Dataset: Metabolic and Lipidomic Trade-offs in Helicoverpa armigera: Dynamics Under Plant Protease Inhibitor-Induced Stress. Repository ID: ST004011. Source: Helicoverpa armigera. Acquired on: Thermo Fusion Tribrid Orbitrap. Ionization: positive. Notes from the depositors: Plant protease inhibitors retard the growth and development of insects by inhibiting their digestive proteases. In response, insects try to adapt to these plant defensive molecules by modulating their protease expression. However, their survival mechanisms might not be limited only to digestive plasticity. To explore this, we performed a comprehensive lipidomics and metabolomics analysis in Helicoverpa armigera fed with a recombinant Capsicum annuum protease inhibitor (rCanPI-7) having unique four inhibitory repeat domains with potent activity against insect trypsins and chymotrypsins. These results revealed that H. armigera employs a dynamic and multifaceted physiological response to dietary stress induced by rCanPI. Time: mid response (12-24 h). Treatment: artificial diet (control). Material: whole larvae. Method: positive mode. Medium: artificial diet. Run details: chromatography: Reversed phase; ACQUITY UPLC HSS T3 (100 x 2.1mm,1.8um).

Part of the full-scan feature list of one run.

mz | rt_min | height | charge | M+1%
943.521 | 0.82 | 3.4e5 | 1 | 58
443.238 | 0.82 | 2.1e5 | 1 | 26
510.279 | 0.82 | 1.6e5 | - | -
320.216 | 0.82 | 1.5e5 | - | -
309.204 | 0.82 | 1.4e5 | 1 | 21
395.217 | 0.82 | 1.3e5 | 1 | 22
385.196 | 0.82 | 9.9e4 | - | -
319.092 | 0.82 | 9.0e4 | - | -
420.210 | 0.82 | 8.1e4 | - | -
309.225 | 0.82 | 8.1e4 | - | -
381.165 | 0.82 | 7.7e4 | - | -
387.212 | 0.82 | 6.6e4 | - | -
320.277 | 0.82 | 6.5e4 | - | -
508.264 | 0.82 | 6.2e4 | - | -
285.108 | 0.82 | 6.0e4 | - | -
415.199 | 0.82 | 5.8e4 | - | -
385.160 | 0.82 | 5.4e4 | - | -
463.275 | 0.82 | 5.2e4 | - | -
307.188 | 0.82 | 4.4e4 | - | -
325.139 | 0.82 | 4.3e4 | - | -
607.280 | 0.82 | 4.0e4 | - | -
293.113 | 0.82 | 3.8e4 | - | -
321.108 | 0.82 | 3.7e4 | - | -
257.173 | 0.82 | 3.7e4 | - | -
367.186 | 0.85 | 6.1e5 | 1 | 20
568.321 | 0.85 | 5.1e5 | 1 | 31
328.223 | 0.85 | 2.5e5 | - | -
344.210 | 0.85 | 2.3e5 | 1 | 25
334.293 | 0.85 | 1.9e5 | - | -
481.264 | 0.85 | 1.3e5 | 1 | 24
574.308 | 0.85 | 1.0e5 | 1 | 30
441.222 | 0.85 | 7.9e4 | - | -
312.249 | 0.85 | 6.9e4 | - | -
308.220 | 0.85 | 5.9e4 | - | -
398.288 | 0.85 | 5.7e4 | - | -
513.243 | 0.85 | 5.6e4 | - | -
269.173 | 0.85 | 5.3e4 | - | -
399.078 | 0.85 | 5.2e4 | - | -
462.340 | 0.85 | 5.1e4 | - | -
290.257 | 0.85 | 4.8e4 | - | -
282.145 | 0.85 | 4.7e4 | - | -
427.264 | 0.85 | 4.5e4 | - | -
399.212 | 0.85 | 4.4e4 | - | -
390.200 | 0.85 | 4.4e4 | - | -
459.196 | 0.85 | 4.3e4 | - | -
404.298 | 0.85 | 4.2e4 | - | -
429.214 | 0.85 | 4.2e4 | - | -
429.306 | 0.85 | 4.1e4 | - | -
407.157 | 0.85 | 4.0e4 | - | -
273.183 | 0.85 | 4.0e4 | - | -
276.202 | 0.85 | 3.5e4 | - | -
441.186 | 0.85 | 3.3e4 | - | -
550.311 | 0.88 | 5.4e5 | 1 | 30
348.272 | 0.88 | 4.7e5 | 1 | 21
365.170 | 0.88 | 3.1e5 | 1 | 21
458.345 | 0.88 | 2.6e5 | 1 | 21
592.298 | 0.88 | 2.2e5 | 1 | 30
311.220 | 0.88 | 2.2e5 | 1 | 21
405.272 | 0.88 | 2.0e5 | 1 | 32
588.266 | 0.88 | 1.9e5 | 1 | 27
291.193 | 0.88 | 1.6e5 | 1 | 24
399.283 | 0.88 | 1.4e5 | - | -
268.223 | 0.88 | 1.2e5 | - | -
401.155 | 0.88 | 1.0e5 | - | -
466.172 | 0.88 | 1.0e5 | - | -
329.230 | 0.88 | 9.6e4 | - | -
449.146 | 0.88 | 8.8e4 | - | -
330.262 | 0.88 | 7.9e4 | - | -
297.144 | 0.88 | 7.5e4 | - | -
269.079 | 0.88 | 6.6e4 | - | -
512.295 | 0.88 | 6.3e4 | - | -
319.128 | 0.88 | 6.1e4 | - | -
391.183 | 0.88 | 5.7e4 | - | -
363.154 | 0.88 | 4.8e4 | - | -
500.273 | 0.88 | 4.4e4 | - | -
392.216 | 0.88 | 4.2e4 | - | -
358.256 | 0.88 | 4.0e4 | - | -
461.238 | 0.88 | 3.9e4 | - | -
455.201 | 0.88 | 3.6e4 | - | -
258.241 | 0.88 | 3.6e4 | - | -
554.342 | 0.91 | 7.5e5 | 1 | 30
358.225 | 0.91 | 5.9e5 | 1 | 28
371.217 | 0.91 | 2.0e5 | 1 | 19
295.129 | 0.91 | 1.9e5 | - | -
536.293 | 0.91 | 1.7e5 | 1 | 27
532.300 | 0.91 | 1.5e5 | 1 | 34
307.128 | 0.91 | 9.8e4 | - | -
576.324 | 0.91 | 8.6e4 | - | -
442.335 | 0.91 | 8.5e4 | - | -
465.291 | 0.91 | 8.5e4 | - | -
283.116 | 0.91 | 7.9e4 | - | -
363.298 | 0.91 | 7.4e4 | - | -
941.505 | 0.91 | 7.3e4 | - | -
344.241 | 0.91 | 6.9e4 | - | -
395.180 | 0.91 | 5.9e4 | - | -
467.298 | 0.91 | 5.8e4 | - | -
572.292 | 0.91 | 5.4e4 | - | -
444.283 | 0.91 | 5.1e4 | - | -
446.273 | 0.91 | 5.1e4 | - | -
516.305 | 0.91 | 4.7e4 | - | -
327.214 | 0.91 | 4.7e4 | - | -
465.140 | 0.91 | 4.4e4 | - | -
309.144 | 0.91 | 4.3e4 | - | -
327.155 | 0.91 | 4.2e4 | - | -
325.199 | 0.91 | 4.2e4 | - | -
402.283 | 0.91 | 4.0e4 | - | -
341.229 | 0.91 | 3.9e4 | - | -
490.254 | 0.91 | 3.6e4 | - | -
456.329 | 0.91 | 3.6e4 | - | -
558.274 | 0.91 | 3.4e4 | - | -
463.254 | 0.94 | 4.1e5 | 1 | 27
811.304 | 0.94 | 3.8e5 | 1 | 49
288.251 | 0.94 | 3.7e5 | 1 | 19
297.240 | 0.94 | 3.6e5 | 1 | 19
293.209 | 0.94 | 3.5e5 | 1 | 20
267.121 | 0.94 | 3.5e5 | 1 | 17
401.298 | 0.94 | 2.7e5 | 1 | 20
578.246 | 0.94 | 2.5e5 | 1 | 40
441.128 | 0.94 | 2.4e5 | 1 | 21
351.212 | 0.94 | 1.6e5 | 1 | 20
275.199 | 0.94 | 1.6e5 | - | -
515.259 | 0.94 | 1.2e5 | 1 | 35
355.243 | 0.94 | 1.1e5 | - | -
266.150 | 0.94 | 1.1e5 | - | -
502.241 | 0.94 | 1.1e5 | 1 | 35
588.386 | 0.94 | 9.7e4 | - | -
263.090 | 0.94 | 9.2e4 | - | -
265.105 | 0.94 | 7.7e4 | - | -
280.233 | 0.94 | 7.1e4 | - | -
518.272 | 0.94 | 6.3e4 | - | -
356.277 | 0.94 | 6.0e4 | - | -
333.261 | 0.94 | 5.9e4 | - | -
570.243 | 0.94 | 5.6e4 | - | -
423.212 | 0.94 | 5.6e4 | - | -
485.236 | 0.94 | 5.5e4 | - | -
349.196 | 0.94 | 5.2e4 | - | -
281.171 | 0.94 | 4.8e4 | - | -
261.220 | 0.94 | 4.7e4 | - | -
351.155 | 0.94 | 4.7e4 | - | -
467.201 | 0.94 | 4.7e4 | - | -
269.113 | 0.94 | 4.4e4 | - | -
383.104 | 0.94 | 3.9e4 | - | -
338.267 | 0.94 | 3.6e4 | - | -
502.313 | 0.94 | 3.6e4 | - | -
263.162 | 0.94 | 3.5e4 | - | -
374.288 | 0.94 | 3.5e4 | - | -
423.273 | 0.94 | 3.3e4 | - | -
338.339 | 0.94 | 3.3e4 | - | -
260.257 | 0.97 | 7.3e5 | 1 | 16
372.241 | 0.97 | 6.3e5 | 1 | 26
353.227 | 0.97 | 6.1e5 | 1 | 20
313.235 | 0.97 | 5.3e5 | 1 | 19
409.159 | 0.97 | 4.7e5 | 1 | 22
431.215 | 0.97 | 3.8e5 | 1 | 27
369.167 | 0.97 | 3.3e5 | - | -
281.100 | 0.97 | 3.2e5 | - | -
370.329 | 0.97 | 3.0e5 | 1 | 20
315.251 | 0.97 | 1.9e5 | 1 | 19
331.246 | 0.97 | 1.7e5 | 1 | 18
272.257 | 0.97 | 1.5e5 | - | -
542.283 | 0.97 | 1.1e5 | - | -
477.303 | 0.97 | 1.1e5 | - | -
494.329 | 0.97 | 1.0e5 | - | -
302.267 | 0.97 | 8.8e4 | - | -
540.244 | 0.97 | 8.7e4 | - | -
499.285 | 0.97 | 8.4e4 | - | -
394.233 | 0.97 | 8.1e4 | - | -
448.283 | 0.97 | 7.9e4 | - | -
277.189 | 0.97 | 6.8e4 | - | -
279.091 | 0.97 | 6.1e4 | - | -
304.283 | 0.97 | 5.8e4 | - | -
283.188 | 0.97 | 4.9e4 | - | -
758.565 | 0.97 | 4.8e4 | - | -
267.194 | 0.97 | 4.5e4 | - | -
253.139 | 0.97 | 4.2e4 | - | -
469.262 | 0.97 | 4.1e4 | - | -
412.303 | 0.97 | 4.1e4 | - | -
325.235 | 0.97 | 3.5e4 | - | -
318.189 | 1.00 | 3.4e5 | - | -
574.287 | 1.00 | 2.8e5 | 1 | 32
572.272 | 1.00 | 2.3e5 | 1 | 26
556.358 | 1.00 | 2.2e5 | - | -
556.298 | 1.00 | 2.1e5 | - | -
425.227 | 1.00 | 1.6e5 | - | -
524.270 | 1.00 | 1.0e5 | - | -
349.175 | 1.00 | 7.6e4 | - | -
369.261 | 1.00 | 5.6e4 | - | -
376.303 | 1.00 | 3.4e4 | - | -
348.308 | 1.03 | 7.4e5 | - | -
518.321 | 1.03 | 4.7e5 | 1 | 31
423.283 | 1.03 | 3.1e5 | - | -
839.335 | 1.03 | 3.1e5 | - | -
558.313 | 1.03 | 2.4e5 | - | -
445.324 | 1.03 | 1.8e5 | - | -
492.269 | 1.03 | 1.8e5 | 1 | 24
476.273 | 1.03 | 1.8e5 | - | -
421.314 | 1.06 | 3.2e5 | - | -
570.314 | 1.06 | 2.5e5 | - | -
383.217 | 1.06 | 2.3e5 | - | -
473.261 | 1.06 | 2.0e5 | - | -
